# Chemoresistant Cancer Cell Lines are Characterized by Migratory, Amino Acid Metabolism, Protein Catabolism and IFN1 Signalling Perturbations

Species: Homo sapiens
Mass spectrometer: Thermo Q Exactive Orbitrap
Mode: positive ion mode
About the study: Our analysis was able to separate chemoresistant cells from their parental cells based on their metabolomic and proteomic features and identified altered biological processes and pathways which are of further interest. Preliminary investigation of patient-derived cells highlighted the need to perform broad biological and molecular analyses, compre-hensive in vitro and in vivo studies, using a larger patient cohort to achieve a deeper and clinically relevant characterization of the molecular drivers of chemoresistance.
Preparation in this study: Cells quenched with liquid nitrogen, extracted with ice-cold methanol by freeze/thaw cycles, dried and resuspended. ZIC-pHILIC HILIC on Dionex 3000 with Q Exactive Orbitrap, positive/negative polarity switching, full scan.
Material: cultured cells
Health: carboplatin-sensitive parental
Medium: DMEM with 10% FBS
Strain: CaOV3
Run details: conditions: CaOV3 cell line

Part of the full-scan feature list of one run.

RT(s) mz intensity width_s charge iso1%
1189 97.9915 1.6e6 27 - -
1190 621.5687 1.1e6 9 - -
1193 617.8231 1.2e6 6 - -
1194 224.1281 2.3e6 252 - -
1194 659.7489 1.1e6 9 - -
1196 250.0378 1.7e6 18 - -
1196 828.2558 1.5e6 5 - -
1196 194.1176 1.3e6 237 - -
1196 146.1653 9.7e5 23 - -
1196 705.9372 1.1e6 18 - -
1199 710.5058 1.1e6 10 - -
1199 766.6984 1.0e6 8 - -
1201 714.6417 1.8e6 5 - -
1203 369.2493 2.8e6 16 - -
1203 243.1579 2.1e6 16 2 32
1204 185.1285 1.6e6 17 2 27
1205 618.1990 1.2e6 17 - -
1207 234.0771 4.6e6 37 - -
1207 357.2496 1.2e6 18 - -
1208 175.1191 1.9e6 70 - -
1208 555.1465 3.0e6 5 1 16
1208 621.3181 2.5e6 24 2 40
1208 104.0707 1.2e6 67 - -
1209 709.9344 3.8e6 22 - -
1209 621.1924 2.1e6 20 - -
1209 621.5696 2.1e6 10 - -
1209 453.8453 1.9e6 104 - -
1209 617.9476 1.6e6 6 - -
1209 553.2072 1.5e6 8 2 54
1209 470.1442 1.3e6 14 - -
1210 709.6470 1.2e6 11 - -
1211 681.1006 6.3e6 11 1 31
1211 709.7916 2.2e6 55 - -
1211 621.4442 2.0e6 10 - -
1211 425.1395 9.2e5 11 - -
1212 710.0772 3.0e6 23 - -
1212 643.1457 1.6e6 8 1 25
1212 401.0496 1.4e6 12 - -
1212 533.1655 1.1e6 12 1 33
1212 148.0604 1.1e6 16 - -
1212 827.9225 1.0e6 28 - -
1212 213.6392 1.0e6 17 - -
1212 621.0680 9.3e5 11 - -
1213 276.0710 5.0e6 8 1 14
1213 194.0447 5.0e6 8 1 10
1213 986.1971 4.7e6 9 1 43
1213 212.0556 3.0e6 9 1 15
1213 981.2418 2.6e6 7 1 46
1213 240.0497 1.5e6 7 - -
1213 1002.1665 1.4e6 9 1 47
1213 129.0186 1.4e6 7 - -
1213 439.1564 1.2e6 9 - -
1213 176.0341 1.1e6 8 - -
1214 286.0554 4.2e6 8 1 13
1214 258.0605 3.0e6 8 1 15
1214 453.1719 2.2e6 9 1 20
1214 629.1604 2.1e6 11 1 28
1214 102.0553 1.4e6 9 - -
1215 368.1377 1.7e6 11 1 36
1215 322.1082 1.7e6 4 - -
1215 710.5059 1.0e6 10 - -
1216 104.1071 2.9e6 41 1 8
1216 441.1353 1.4e6 10 - -
1216 705.9371 9.6e5 16 - -
1217 710.2203 2.4e6 29 - -
1217 710.3630 1.7e6 14 - -
1218 828.2555 1.4e6 5 - -
1218 621.6937 1.2e6 18 - -
1219 555.1469 2.5e6 6 1 23
1219 828.0883 1.5e6 25 - -
1221 147.1127 2.0e6 10 - -
1222 234.0770 4.7e6 21 - -
1222 250.0509 2.1e6 17 1 10
1223 144.9941 1.2e6 79 - -
1228 139.0180 2.0e6 164 - -
1228 144.9629 1.1e6 7 - -
1228 145.0046 1.1e6 16 - -
1230 205.1548 6.5e6 17 1 12
1230 298.1871 1.5e6 17 1 18
1230 841.6988 9.7e5 5 - -
1231 97.9915 1.6e6 37 - -
1231 162.9845 1.2e6 93 - -
1232 621.5697 1.3e6 9 - -
1233 841.7804 9.2e5 6 - -
1235 351.2502 1.3e6 41 - -
1235 451.1192 1.0e6 9 - -
1236 122.0712 1.2e6 237 - -
1237 470.2713 2.3e6 15 1 22
1238 97.9915 1.8e6 14 - -
1242 130.0863 1.5e6 21 - -
1242 621.6942 1.3e6 4 - -
1247 147.1128 2.3e6 15 1 6
1247 710.2204 1.5e6 18 - -
1247 141.1136 1.4e6 93 - -
1258 191.1390 2.2e6 13 - -
1259 123.5944 1.6e6 9 - -
1259 252.6647 1.4e6 10 - -
1259 248.1868 9.7e5 11 - -
1259 325.1602 9.7e5 14 - -
1263 252.1631 4.1e6 12 - -
